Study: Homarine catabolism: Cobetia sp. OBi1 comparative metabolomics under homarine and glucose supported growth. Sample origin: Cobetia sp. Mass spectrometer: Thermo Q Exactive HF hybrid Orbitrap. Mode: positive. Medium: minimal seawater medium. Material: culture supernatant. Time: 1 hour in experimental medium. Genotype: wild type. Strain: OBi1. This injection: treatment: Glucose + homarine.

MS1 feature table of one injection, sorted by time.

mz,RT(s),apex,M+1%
71.050,458,2.0e4,-
171.138,458,2.0e4,-
241.004,458,1.6e4,-
315.301,459,4.2e4,-
375.157,459,2.7e4,-
272.259,459,1.7e4,-
170.154,459,1.7e4,-
100.051,460,3.4e4,-
125.973,460,2.4e4,-
384.404,460,2.2e4,-
428.207,460,2.0e4,-
187.087,460,1.9e4,-
420.333,461,3.3e4,-
199.127,461,3.2e4,-
273.254,461,3.0e4,-
92.132,461,2.8e4,-
174.113,461,1.9e4,-
203.102,461,1.8e4,-
478.209,462,6.3e4,-
151.098,462,3.1e4,-
120.066,462,2.2e4,-
61.049,462,2.1e4,-
167.093,462,2.1e4,-
128.057,462,1.8e4,-
242.114,462,1.6e4,-
138.137,463,8.6e4,-
227.375,463,2.3e4,-
132.077,463,1.9e4,-
187.127,463,1.8e4,-
93.138,464,9.9e4,-
60.058,464,9.9e4,-
134.082,464,8.4e4,-
133.064,464,3.0e4,-
126.092,464,2.5e4,-
193.134,464,2.4e4,-
317.084,464,2.4e4,-
210.017,464,2.2e4,-
151.087,464,2.1e4,-
500.191,465,3.5e4,-
153.066,465,2.4e4,-
371.093,465,2.3e4,-
182.980,465,1.9e4,-
156.150,465,1.8e4,-
176.092,466,3.8e4,-
137.130,466,3.5e4,-
150.103,466,3.0e4,-
215.089,466,2.7e4,-
159.031,466,2.5e4,-
342.108,466,1.9e4,-
180.069,466,1.6e4,-
377.031,466,1.6e4,-
450.195,467,1.1e5,20
138.066,467,2.7e4,-
330.264,467,2.5e4,-
213.160,467,2.4e4,-
377.243,467,2.3e4,-
475.298,467,2.2e4,-
230.093,467,2.2e4,-
162.103,467,2.1e4,-
143.981,467,2.1e4,-
139.140,467,2.1e4,-
131.082,467,2.0e4,-
140.071,467,1.9e4,-
242.106,468,7.2e4,-
114.067,468,3.0e4,-
289.177,468,2.3e4,-
116.127,468,2.0e4,-
536.166,468,1.9e4,-
211.170,468,1.6e4,-
499.188,469,1.4e5,-
122.072,469,1.1e5,-
142.080,469,3.6e4,-
128.048,469,2.8e4,-
447.034,469,2.7e4,-
340.349,469,2.4e4,-
275.278,469,2.3e4,-
361.185,469,2.1e4,-
136.076,469,1.8e4,-
318.301,469,1.8e4,-
220.170,469,1.8e4,-
212.024,469,1.7e4,-
126.078,470,2.8e4,-
162.076,470,1.9e4,-
316.285,470,1.6e4,-
60.058,471,8.7e4,-
285.168,471,8.3e4,-
158.118,471,2.3e4,-
312.230,471,2.2e4,-
282.031,471,1.9e4,-
334.311,471,1.9e4,-
102.034,471,2.1e4,-
130.062,471,1.7e4,-
191.111,472,6.9e4,-
327.207,472,6.4e4,-
174.077,472,3.4e4,-
384.404,472,2.4e4,-
77.039,472,1.8e4,-
127.123,472,1.7e4,-
300.159,473,1.3e5,-
100.040,473,6.5e4,-
138.103,473,2.8e4,-
118.050,473,2.6e4,-
101.035,473,1.6e4,-
113.035,474,1.2e5,-
515.161,474,3.1e4,-
371.030,474,2.3e4,-
179.064,474,2.3e4,-
313.177,474,1.9e4,-
189.135,475,2.3e4,-
185.092,475,2.1e4,-
177.114,475,2.0e4,-
256.166,475,1.9e4,-
82.946,475,1.7e4,-
106.053,476,4.6e4,-
117.114,476,4.5e4,-
208.935,476,3.9e4,-
521.170,476,3.9e4,-
407.051,476,2.5e4,-
148.112,476,2.5e4,-
189.114,476,2.4e4,-
302.306,476,2.4e4,-
194.103,476,2.2e4,-
361.184,476,1.9e4,-
165.103,476,1.6e4,-
155.088,476,1.6e4,-
153.091,477,4.4e4,-
142.004,477,1.8e4,-
349.166,477,1.8e4,-
244.118,478,5.2e4,-
162.113,478,5.0e4,-
299.044,478,4.1e4,-
138.974,478,3.5e4,-
151.098,478,2.7e4,-
126.103,478,2.3e4,-
493.328,478,2.1e4,-
312.230,478,2.0e4,-
241.004,478,1.7e4,-
60.058,479,1.0e5,-
138.067,479,2.5e4,-
128.107,479,1.9e4,-
105.045,480,5.3e4,-
185.013,480,1.8e4,-
156.139,480,1.6e4,-
80.949,481,3.8e4,-
161.056,481,3.2e4,-
188.948,481,3.1e4,-
156.077,481,2.5e4,-
520.356,481,2.2e4,-
148.040,481,2.1e4,-
273.127,481,2.1e4,-
237.936,481,2.0e4,-
119.090,481,1.7e4,-
323.057,481,1.7e4,-
208.170,482,2.6e4,-
182.980,482,2.1e4,-
209.154,482,1.7e4,-
165.139,482,1.7e4,-
132.077,483,2.4e4,-
124.076,483,2.2e4,-
131.082,483,2.2e4,-
355.369,483,1.7e4,-
226.211,483,1.6e4,-
131.046,484,2.7e4,-
160.108,484,2.2e4,-
73.085,484,2.0e4,-
61.049,484,1.9e4,-
211.170,484,1.8e4,-
150.092,484,1.6e4,-
145.080,485,2.6e4,-
198.124,485,2.3e4,-
127.062,486,3.1e4,-
158.097,486,2.6e4,-
154.087,486,2.4e4,-
536.166,486,2.1e4,-
174.113,486,2.0e4,-
210.124,486,1.7e4,-
133.134,486,1.6e4,-
354.052,487,1.4e5,-
111.056,487,1.1e5,-
123.056,487,5.6e4,-
85.052,487,3.5e4,-
117.103,487,2.7e4,-
202.217,487,2.2e4,-
384.403,487,2.0e4,-
272.096,488,3.7e4,-
157.098,488,3.1e4,-
109.102,488,2.7e4,-
148.112,488,2.4e4,-
395.053,488,2.4e4,-
193.134,488,2.1e4,-
151.087,488,2.1e4,-
137.057,488,2.0e4,-
147.081,488,1.8e4,-
182.015,488,1.8e4,-
234.135,488,1.8e4,-
60.058,489,1.1e5,-
275.278,489,1.9e4,-
213.094,489,1.8e4,-
132.066,490,4.6e4,-
204.114,490,3.2e4,-
